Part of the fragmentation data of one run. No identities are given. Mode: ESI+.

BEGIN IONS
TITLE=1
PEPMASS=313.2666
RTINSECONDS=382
295.2620 23
175.1482 25
147.1154 47
135.1154 43
133.1001 67
121.0993 72
119.0851 54
109.0991 65
107.0840 80
105.0685 78
95.0834 91
93.0683 69
91.0531 100
81.0678 29
END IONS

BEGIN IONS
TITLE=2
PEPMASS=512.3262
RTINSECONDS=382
494.3269 81
341.2845 78
323.2718 55
236.0915 100
218.0809 40
189.1628 33
184.0737 52
177.1252 99
163.1483 36
154.0494 46
149.1307 56
136.0380 65
135.1156 58
121.0992 34
END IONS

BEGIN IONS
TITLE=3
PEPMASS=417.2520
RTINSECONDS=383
371.3144 15
370.3094 72
357.2386 49
339.2276 37
316.2282 17
315.2298 100
253.1957 17
213.1599 13
191.1043 15
177.0908 41
161.1282 16
147.1155 17
137.0593 40
135.1130 17
END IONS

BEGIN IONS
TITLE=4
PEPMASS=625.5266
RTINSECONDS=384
623.0317 63
622.0289 100
558.0152 6
541.0099 9
540.0064 17
477.9904 8
475.9923 4
455.9865 5
393.9716 6
331.9539 4
END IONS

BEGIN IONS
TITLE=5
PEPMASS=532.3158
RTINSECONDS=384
374.2599 4
373.2583 25
372.2529 100
355.2474 10
354.2433 30
260.1269 8
242.1171 16
192.0630 4
166.0490 4
END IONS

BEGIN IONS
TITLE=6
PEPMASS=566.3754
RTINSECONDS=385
427.3596 10
205.1226 6
177.0899 5
166.0936 12
165.0903 100
END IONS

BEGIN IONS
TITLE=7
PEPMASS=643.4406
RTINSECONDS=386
349.2360 14
318.2114 18
317.2087 100
END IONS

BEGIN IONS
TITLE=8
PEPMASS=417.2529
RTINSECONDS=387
370.3092 50
365.3195 25
357.2403 100
315.2298 30
255.2090 27
241.1940 30
215.1790 28
177.0932 33
173.1337 34
161.1313 28
159.1138 34
145.0996 34
137.0590 43
109.0997 27
END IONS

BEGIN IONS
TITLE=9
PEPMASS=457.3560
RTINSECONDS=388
457.3628 100
439.3546 33
303.2342 15
235.1680 12
215.1759 12
203.1750 16
189.1634 19
185.1349 13
165.0894 27
149.0957 15
144.0791 26
135.1137 12
121.0979 14
109.0998 24
END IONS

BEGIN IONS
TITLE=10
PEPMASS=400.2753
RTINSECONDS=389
205.1224 17
191.1070 35
177.0924 34
163.0723 15
151.0733 46
149.0940 12
149.0601 15
147.1175 35
137.0586 100
137.0204 16
133.9695 19
123.0428 45
115.9633 14
107.0845 12
END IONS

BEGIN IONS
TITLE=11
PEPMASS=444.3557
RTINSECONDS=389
255.2027 6
205.1226 18
191.1061 12
189.1304 8
175.1108 8
165.0910 48
161.1365 6
152.0735 9
151.0736 100
149.0963 43
144.1006 7
137.0954 12
123.1155 12
119.0831 7
END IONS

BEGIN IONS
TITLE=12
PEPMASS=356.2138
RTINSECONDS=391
187.0732 4
185.0989 9
185.0560 6
173.0587 5
171.0785 5
161.0612 11
145.0630 5
136.0474 9
135.0427 100
132.0539 4
131.0489 21
105.0685 6
103.0524 11
END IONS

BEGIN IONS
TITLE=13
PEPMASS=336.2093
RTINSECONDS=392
319.2069 9
318.2081 16
292.2284 4
183.1691 5
154.0508 9
138.0443 5
136.0383 100
110.0597 12
109.1016 4
108.0436 32
END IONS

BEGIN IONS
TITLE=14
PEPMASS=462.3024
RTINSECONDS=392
406.2485 51
339.1880 21
338.1845 100
334.2541 23
279.1978 29
278.1918 20
270.1269 47
266.1900 39
264.1727 29
211.1341 51
210.1262 32
198.1264 94
165.0898 27
149.0953 23
END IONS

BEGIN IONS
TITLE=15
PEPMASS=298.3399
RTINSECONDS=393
278.2455 8
275.1540 6
261.2241 6
239.1048 6
217.1247 9
187.2213 6
186.2213 100
186.1936 8
185.2133 6
158.1904 52
147.1207 6
110.0615 7
105.0634 7
95.0818 9
END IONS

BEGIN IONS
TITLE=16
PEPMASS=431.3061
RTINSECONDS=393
287.2009 94
273.2187 32
271.2068 26
269.1901 100
252.1836 31
251.1783 84
201.1609 21
187.1467 23
173.0934 34
159.1177 21
157.1010 24
145.1001 40
139.0756 66
121.0648 34
END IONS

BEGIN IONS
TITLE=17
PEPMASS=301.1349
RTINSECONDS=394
301.1366 5
299.3504 100
299.2838 6
298.3484 20
275.1484 7
253.0805 10
228.9781 11
199.1438 7
187.2202 11
186.2213 6
172.9477 6
159.1945 8
158.1905 15
147.1146 5
END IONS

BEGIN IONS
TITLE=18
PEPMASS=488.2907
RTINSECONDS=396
389.2517 21
388.2487 100
371.2357 24
370.2365 91
353.2313 21
352.2269 84
258.1119 17
174.0549 12
167.0520 13
166.0498 71
154.0478 12
153.0403 30
148.0405 33
135.1135 13
END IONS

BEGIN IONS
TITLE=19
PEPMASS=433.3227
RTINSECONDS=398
431.3626 9
415.3368 15
414.3375 31
371.3500 11
370.3471 34
368.3303 11
304.3011 10
274.2251 16
273.2220 100
255.2105 46
192.1024 12
161.1318 54
148.1119 14
147.1152 12
END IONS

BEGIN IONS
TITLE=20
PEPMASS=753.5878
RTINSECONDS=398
360.2975 28
359.2946 100
341.2840 18
323.2731 12
263.2009 8
249.1844 10
245.2263 5
209.1535 8
195.1378 13
181.1218 5
177.1631 7
163.1479 10
149.1313 10
135.1159 7
END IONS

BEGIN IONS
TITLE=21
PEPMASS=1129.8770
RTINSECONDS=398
360.2979 24
359.2946 100
341.2842 13
323.2742 4
END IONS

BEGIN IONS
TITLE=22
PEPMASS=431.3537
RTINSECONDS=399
415.3345 18
414.3375 47
387.3743 17
371.3515 20
370.3481 60
302.2859 16
273.2203 100
255.2104 54
192.1010 22
191.1056 26
161.1323 70
151.0742 51
148.1114 29
136.1120 25
END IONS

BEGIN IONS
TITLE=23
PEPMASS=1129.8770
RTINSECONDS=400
360.2983 24
359.2948 100
341.2840 14
323.2736 5
END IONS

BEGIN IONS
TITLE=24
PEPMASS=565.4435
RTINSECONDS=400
360.2979 30
359.2947 100
341.2852 18
323.2741 25
263.2014 16
249.1846 20
235.1688 11
209.1529 15
195.1384 30
181.1224 13
177.1629 11
163.1487 16
149.1315 24
135.1154 26
END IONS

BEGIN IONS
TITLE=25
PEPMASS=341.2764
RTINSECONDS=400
341.2793 43
323.2730 100
227.1806 52
213.1654 71
201.1643 48
187.1468 49
159.1165 72
147.1154 75
145.1006 59
135.1161 53
133.1008 59
131.0829 42
109.0990 67
107.0839 42
END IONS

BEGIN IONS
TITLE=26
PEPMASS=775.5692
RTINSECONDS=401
415.2561 4
400.2905 28
399.2877 100
359.2944 10
END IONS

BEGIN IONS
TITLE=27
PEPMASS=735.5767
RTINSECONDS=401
360.2977 17
359.2955 100
341.2866 15
324.2820 9
323.2732 23
249.1853 14
223.1667 8
209.1511 10
195.1377 11
181.1234 13
177.1642 8
163.1446 12
149.1302 19
135.1166 9
END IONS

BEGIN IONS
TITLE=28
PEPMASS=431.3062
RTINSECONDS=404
429.3212 57
413.3074 64
401.3527 30
395.2960 61
384.3266 49
299.2371 100
281.2260 51
273.2216 68
255.2114 58
187.1476 64
185.1340 28
173.1318 57
161.1322 33
147.1167 51
END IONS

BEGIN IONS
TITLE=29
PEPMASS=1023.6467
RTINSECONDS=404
513.3424 18
512.3375 60
496.3337 7
495.3308 32
494.3279 100
342.2872 4
341.2840 17
323.2742 6
END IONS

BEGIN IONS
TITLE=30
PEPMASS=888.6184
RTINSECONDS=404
513.3383 7
512.3366 20
496.3382 5
495.3320 32
494.3275 100
429.3215 4
342.2864 6
341.2835 17
323.2743 8
END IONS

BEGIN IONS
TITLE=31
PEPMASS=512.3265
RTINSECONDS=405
495.3311 35
494.3266 100
341.2838 50
323.2740 47
236.0924 47
218.0810 19
189.1629 19
177.1273 41
163.1473 21
154.0494 26
149.1317 33
136.0388 19
135.1160 34
121.0998 19
END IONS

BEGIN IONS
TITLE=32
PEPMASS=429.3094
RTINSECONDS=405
413.3085 40
395.2937 58
299.2365 73
289.2164 58
281.2263 52
201.1623 38
187.1494 61
185.1343 39
173.1324 43
161.1322 100
159.1151 53
152.0683 42
151.0741 75
115.0382 64
END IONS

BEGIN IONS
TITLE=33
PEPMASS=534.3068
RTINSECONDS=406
532.2837 18
531.3640 46
516.3043 23
501.4211 34
500.4236 47
319.2263 34
184.0728 100
177.1247 22
124.9999 22
122.0582 19
121.0610 23
112.0859 20
104.1091 75
95.0849 19
END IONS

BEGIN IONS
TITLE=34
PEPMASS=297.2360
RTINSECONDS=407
243.2083 14
163.1127 18
148.1167 15
147.1162 100
145.1004 22
131.0837 14
121.1009 22
119.0836 24
109.0994 16
107.0846 20
105.0686 34
95.0843 29
93.0670 18
91.0544 27
END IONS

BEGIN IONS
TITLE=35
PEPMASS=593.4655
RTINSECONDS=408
280.2355 22
279.2318 100
261.2202 21
243.2101 8
209.1539 9
167.1427 9
149.1322 12
147.1165 18
137.1327 9
135.1189 8
121.0991 12
113.0931 9
109.1009 11
95.0826 10
END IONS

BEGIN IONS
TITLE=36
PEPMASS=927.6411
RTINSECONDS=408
633.4341 4
632.4299 25
631.4268 67
371.2122 10
354.2048 19
353.2003 100
335.1886 17
END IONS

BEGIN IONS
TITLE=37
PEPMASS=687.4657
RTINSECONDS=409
392.2502 22
391.2469 100
320.2280 8
319.2248 47
END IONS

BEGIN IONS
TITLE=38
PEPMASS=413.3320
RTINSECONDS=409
205.1232 15
192.1110 6
191.1068 50
177.0900 16
165.0914 7
152.0788 8
151.0748 100
123.0785 6
84.0782 6
END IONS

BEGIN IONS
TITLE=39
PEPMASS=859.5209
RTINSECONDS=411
563.2803 49
563.2476 46
491.3431 37
429.3149 37
419.2735 37
391.2545 47
357.2444 100
155.0663 53
133.0838 37
END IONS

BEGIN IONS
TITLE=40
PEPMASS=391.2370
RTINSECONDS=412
347.2200 22
332.2245 26
331.2258 100
251.0829 25
225.0388 53
223.0675 15
206.1186 17
203.1095 15
178.0871 18
174.9918 17
136.0395 53
121.1010 20
110.0599 30
108.0430 31
END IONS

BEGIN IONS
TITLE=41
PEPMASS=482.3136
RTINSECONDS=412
342.3091 23
341.3058 100
310.3111 21
247.1696 12
233.1494 9
215.1815 4
191.1824 6
187.1477 24
173.1322 13
161.1316 5
155.0083 14
121.1004 5
109.0997 5
98.9834 6
END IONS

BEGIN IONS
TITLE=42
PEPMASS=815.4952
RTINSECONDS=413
552.5410 55
447.2404 49
419.2657 40
407.2110 72
391.2514 91
347.1897 100
319.2241 59
END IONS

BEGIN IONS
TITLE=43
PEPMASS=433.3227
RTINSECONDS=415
415.3239 9
357.2831 4
274.2228 16
273.2226 69
256.2151 18
255.2115 100
173.1324 9
161.1326 17
159.1148 7
147.1165 10
135.1167 4
END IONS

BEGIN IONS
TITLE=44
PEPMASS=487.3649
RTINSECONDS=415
485.3405 6
449.2541 6
388.2491 9
370.2388 7
251.0760 13
250.0717 100
233.0622 7
232.0598 31
166.0517 6
164.0371 9
162.0879 5
153.0430 6
151.1080 5
148.0365 5
END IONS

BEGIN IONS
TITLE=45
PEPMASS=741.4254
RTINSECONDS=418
684.4498 23
683.4403 100
449.2606 44
415.2382 30
411.2505 72
391.2475 22
357.2805 25
248.2101 24
109.1031 22
END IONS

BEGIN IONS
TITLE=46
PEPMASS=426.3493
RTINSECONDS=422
367.2895 11
325.3298 13
324.3282 100
324.2803 10
265.2569 11
247.2451 11
203.1453 9
201.1636 10
173.1368 11
165.0878 12
149.0945 29
144.1020 20
121.1027 10
85.0270 61
END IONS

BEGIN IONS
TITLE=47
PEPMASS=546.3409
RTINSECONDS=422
514.4299 4
489.2880 4
488.2878 25
487.2804 100
342.3012 7
341.3076 18
250.0695 5
247.2008 10
232.0591 10
176.9981 5
146.9809 15
135.0793 5
104.1052 40
86.0951 7
END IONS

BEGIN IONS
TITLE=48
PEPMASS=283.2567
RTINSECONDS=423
177.1634 19
163.1474 33
149.1325 50
139.1119 24
135.1159 100
121.0998 70
111.0792 32
109.1001 39
107.0844 86
97.1006 38
97.0634 34
95.0845 58
93.0689 58
91.0537 26
END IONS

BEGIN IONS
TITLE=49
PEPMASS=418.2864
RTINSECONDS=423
400.2834 11
264.1271 10
246.1114 12
236.0938 12
232.0974 17
218.0812 18
204.0644 11
180.0284 17
154.0501 27
152.0344 42
136.0388 100
134.0232 8
110.0599 9
108.0417 14
END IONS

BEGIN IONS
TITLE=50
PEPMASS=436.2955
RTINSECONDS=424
419.2994 23
418.2973 87
400.2867 23
292.1544 12
264.1240 14
250.1078 17
246.1137 13
236.0931 14
232.0970 18
218.0816 18
180.0287 17
154.0493 33
152.0341 40
136.0387 100
END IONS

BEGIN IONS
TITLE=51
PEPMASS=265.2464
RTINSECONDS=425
247.2421 27
177.1641 20
163.1472 20
149.1342 37
135.1158 63
121.1006 83
111.0787 22
109.0995 28
107.0848 78
97.0652 20
95.0846 100
93.0682 60
91.0530 21
81.0679 21
END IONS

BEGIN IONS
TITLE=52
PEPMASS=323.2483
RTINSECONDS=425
247.2460 28
191.1809 30
163.1480 29
149.1324 64
139.1101 29
135.1161 100
131.0857 29
121.1009 59
109.0997 30
107.0846 85
97.1023 26
97.0631 26
95.0833 48
93.0680 45
END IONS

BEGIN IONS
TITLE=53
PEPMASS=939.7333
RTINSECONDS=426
641.4963 8
640.4944 38
639.4904 100
375.2439 11
358.2365 8
357.2327 47
339.2225 15
END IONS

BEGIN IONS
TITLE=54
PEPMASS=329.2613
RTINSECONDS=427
251.2368 6
240.2701 20
163.1479 7
135.1159 29
123.1155 11
121.1012 33
110.1041 7
109.1003 61
107.0832 28
96.0873 6
95.0842 100
93.0692 23
91.0522 13
81.0670 17
END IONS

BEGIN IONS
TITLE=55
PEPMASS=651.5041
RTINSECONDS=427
352.2561 21
351.2522 100
323.2574 12
END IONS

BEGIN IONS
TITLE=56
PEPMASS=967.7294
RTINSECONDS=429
669.4940 9
668.4910 38
667.4867 100
640.4969 11
639.4913 32
375.2441 14
358.2366 10
357.2334 49
339.2224 13
END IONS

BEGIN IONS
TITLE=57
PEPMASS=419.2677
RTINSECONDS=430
400.2972 9
359.2613 17
357.2281 8
339.2202 13
321.2165 9
317.2464 31
203.1109 14
191.1061 10
183.0637 14
177.0927 10
165.0886 12
149.0965 13
137.0589 100
136.0397 19
END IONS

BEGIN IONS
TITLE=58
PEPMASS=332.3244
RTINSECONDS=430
257.2306 5
241.2715 18
240.2694 100
121.0993 4
119.0860 8
95.0867 7
91.0534 41
END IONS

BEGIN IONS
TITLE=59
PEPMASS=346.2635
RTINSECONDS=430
344.3161 11
339.2259 9
335.1895 6
317.1746 6
295.1970 10
285.1773 7
259.1282 5
187.0792 7
179.1418 100
123.0815 8
116.9825 5
109.0645 5
107.0835 9
98.9755 5
END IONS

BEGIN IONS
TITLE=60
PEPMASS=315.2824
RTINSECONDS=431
261.2656 9
187.1120 11
149.1324 22
135.1156 57
123.1172 13
122.1050 11
121.1002 35
109.0982 52
107.0841 42
95.0846 100
93.0698 25
91.0520 16
81.0675 15
79.0526 13
END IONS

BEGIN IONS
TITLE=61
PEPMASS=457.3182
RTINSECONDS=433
455.3379 32
438.2676 10
415.3224 10
322.2820 8
321.2787 54
271.2049 13
253.2014 8
176.1556 8
166.0992 14
165.0907 100
159.1180 8
149.0977 16
121.1029 9
95.0828 9
END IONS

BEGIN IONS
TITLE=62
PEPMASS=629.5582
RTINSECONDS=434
297.2791 31
279.2689 26
262.2637 20
261.2590 100
165.1615 13
163.1486 17
149.1335 21
137.1337 16
135.1163 74
123.1164 20
121.1007 46
109.1008 78
107.0860 15
95.0839 52
END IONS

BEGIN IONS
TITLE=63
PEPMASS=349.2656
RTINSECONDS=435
295.1996 16
294.2193 16
293.2123 81
275.2055 13
179.1462 38
151.1136 20
137.0957 8
135.0801 12
124.0786 7
123.0795 100
121.1013 9
109.0640 8
105.0670 6
93.0715 6
END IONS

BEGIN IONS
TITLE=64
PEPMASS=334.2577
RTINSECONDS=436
332.3333 45
296.1951 5
295.1964 5
241.2731 27
240.2689 100
119.0852 9
98.9729 5
92.0552 11
91.0536 53
END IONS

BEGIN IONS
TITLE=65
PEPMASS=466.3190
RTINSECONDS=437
463.3044 6
448.3210 4
392.2946 5
313.3302 5
312.3274 18
295.3187 33
294.3179 100
165.0918 10
155.0096 8
98.9847 6
END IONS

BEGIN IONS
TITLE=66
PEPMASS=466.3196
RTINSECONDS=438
392.2949 5
312.3281 20
295.3202 22
294.3168 100
165.0911 5
END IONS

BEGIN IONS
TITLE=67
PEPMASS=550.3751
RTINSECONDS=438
185.0789 6
184.0738 100
104.1051 16
END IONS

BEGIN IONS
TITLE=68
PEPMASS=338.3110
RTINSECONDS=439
269.3042 16
268.3016 100
268.2649 7
93.0664 5
END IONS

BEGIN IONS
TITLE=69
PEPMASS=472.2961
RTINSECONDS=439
372.2563 10
238.0742 5
220.0625 5
197.0658 10
196.0614 100
179.0553 8
178.0501 50
160.0386 12
153.0425 7
134.0606 4
132.0431 5
END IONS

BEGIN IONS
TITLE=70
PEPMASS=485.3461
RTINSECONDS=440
483.3708 5
483.3136 5
464.1114 5
445.2791 5
355.2186 9
322.2804 30
321.2785 100
195.1279 5
179.9541 6
176.9965 7
165.0915 8
161.1351 6
160.0789 8
144.0815 8
END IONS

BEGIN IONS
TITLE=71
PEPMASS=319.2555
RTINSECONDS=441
165.0916 22
145.1027 6
143.0849 6
139.0747 6
131.0851 13
119.0838 8
114.0609 10
113.0592 100
107.0843 10
105.0687 9
95.0821 10
95.0486 38
93.0677 9
91.0554 8
END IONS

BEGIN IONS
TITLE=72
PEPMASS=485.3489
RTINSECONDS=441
483.3709 5
483.3395 5
323.2867 6
322.2815 29
322.2517 6
321.2784 100
188.0702 12
160.0760 4
159.0915 8
144.0811 12
END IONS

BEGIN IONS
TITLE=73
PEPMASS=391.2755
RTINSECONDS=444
191.1084 31
178.0948 9
177.0917 55
165.0913 28
163.0752 12
138.0627 10
137.0597 100
109.0649 7
END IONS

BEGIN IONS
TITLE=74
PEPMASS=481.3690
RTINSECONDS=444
350.3030 5
321.2815 4
203.1189 19
174.0901 9
165.0923 8
145.0840 15
144.0809 100
END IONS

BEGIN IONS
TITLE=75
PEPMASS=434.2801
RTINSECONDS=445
416.2825 8
276.1597 10
263.2391 5
253.2587 8
245.2288 9
161.1327 11
154.0497 38
141.1266 17
137.0444 14
136.0395 100
133.1000 6
123.1182 5
109.1017 5
95.0851 6
END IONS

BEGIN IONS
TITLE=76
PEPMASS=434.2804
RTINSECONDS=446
416.2830 8
276.1634 7
253.2563 7
245.2281 6
154.0503 38
141.1270 13
137.0434 10
136.0394 100
133.1010 5
123.1164 7
109.1003 7
108.0448 9
107.0854 5
END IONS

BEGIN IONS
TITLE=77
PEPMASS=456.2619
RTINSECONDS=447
446.2664 6
440.2690 6
439.2703 33
438.2667 100
193.0819 4
189.1258 4
165.0914 11
161.1343 4
149.0921 8
119.0848 5
109.0979 5
END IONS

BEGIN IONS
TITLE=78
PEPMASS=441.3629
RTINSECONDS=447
229.1951 30
215.1817 18
201.1624 20
189.1635 23
175.1497 18
165.0919 100
161.1331 20
159.1180 22
149.1342 17
147.1179 18
135.1162 21
133.1000 18
121.1020 24
107.0851 19
END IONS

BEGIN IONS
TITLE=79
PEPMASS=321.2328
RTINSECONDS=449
245.2281 26
159.1174 33
145.1018 56
143.0853 24
133.1002 45
131.0850 50
129.0698 23
121.1009 57
119.0850 28
113.0593 100
105.0697 59
95.0482 49
93.0686 22
91.0538 39
END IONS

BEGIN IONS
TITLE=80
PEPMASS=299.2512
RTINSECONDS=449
183.1737 28
161.1332 26
147.1174 50
141.1266 66
133.1006 57
123.1162 87
121.1004 35
119.0860 30
109.1012 92
107.0858 100
105.0702 45
95.0849 72
91.0540 35
81.0690 57
END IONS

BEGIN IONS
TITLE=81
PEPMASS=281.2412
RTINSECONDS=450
149.1327 17
147.1170 26
135.1171 30
133.0996 45
123.1144 43
121.1004 30
119.0850 53
109.1011 96
107.0854 71
105.0696 42
95.0840 100
93.0691 23
91.0521 50
81.0683 28
END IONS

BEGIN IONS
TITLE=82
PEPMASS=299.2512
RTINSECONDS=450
161.1329 19
147.1176 24
141.1280 59
133.1012 37
123.1165 73
119.0866 23
109.1010 100
107.0846 57
105.0692 46
97.1000 23
95.0845 80
91.0545 38
81.0690 41
79.0531 22
END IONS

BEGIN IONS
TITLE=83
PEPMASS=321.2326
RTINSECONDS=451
159.1174 48
147.1189 30
145.0999 91
135.1158 35
133.1010 51
131.0855 49
121.1017 44
117.0710 35
113.0591 100
107.0844 38
105.0716 78
95.0843 65
95.0483 35
91.0539 39
END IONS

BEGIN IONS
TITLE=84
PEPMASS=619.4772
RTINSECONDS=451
322.2459 20
321.2425 100
END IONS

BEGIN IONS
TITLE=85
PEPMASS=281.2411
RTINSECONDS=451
161.1336 16
147.1173 23
135.1166 19
133.1004 49
123.1164 46
119.0854 33
109.1011 84
107.0843 66
105.0702 54
95.0841 100
93.0686 35
91.0535 57
81.0682 29
79.0519 14
END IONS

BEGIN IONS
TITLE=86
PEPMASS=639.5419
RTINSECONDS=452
323.2968 16
300.2645 19
299.2604 100
287.2749 11
281.2496 33
263.2385 24
253.2548 27
245.2284 19
141.1275 31
135.1171 10
123.1163 10
121.1008 10
109.1004 10
95.0849 8
END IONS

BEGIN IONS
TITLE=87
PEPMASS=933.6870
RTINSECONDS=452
637.4680 7
636.4654 38
635.4615 100
373.2292 11
356.2211 7
355.2185 33
337.2065 7
END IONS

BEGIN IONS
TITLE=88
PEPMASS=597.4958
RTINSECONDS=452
300.2644 20
299.2606 100
281.2502 23
263.2378 20
253.2539 25
245.2290 16
235.2432 7
179.1800 4
142.1313 5
141.1273 34
123.1161 8
111.1159 5
109.0999 4
107.0840 5
END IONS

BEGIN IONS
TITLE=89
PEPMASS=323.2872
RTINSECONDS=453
161.1320 23
149.1325 28
147.1171 32
135.1166 57
133.1009 46
123.1153 18
121.1005 77
119.0848 40
109.1005 52
107.0854 62
105.0682 52
95.0851 100
93.0688 52
91.0535 50
END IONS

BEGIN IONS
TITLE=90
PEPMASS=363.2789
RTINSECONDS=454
343.2366 29
322.2196 69
321.2115 100
294.3234 38
190.1313 38
172.1157 35
169.1218 26
162.1124 29
161.1094 21
145.0945 22
115.0041 18
98.9748 28
95.0856 38
93.0673 26
END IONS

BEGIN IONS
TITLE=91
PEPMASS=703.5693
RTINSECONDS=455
364.2935 21
363.2901 100
360.7840 7
360.2823 11
END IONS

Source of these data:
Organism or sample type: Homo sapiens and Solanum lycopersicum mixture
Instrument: maXis
Material: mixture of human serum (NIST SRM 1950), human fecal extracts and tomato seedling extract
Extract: 70/30 methanol/water, SPE Oasis HLB
Serum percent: 0
Dataset: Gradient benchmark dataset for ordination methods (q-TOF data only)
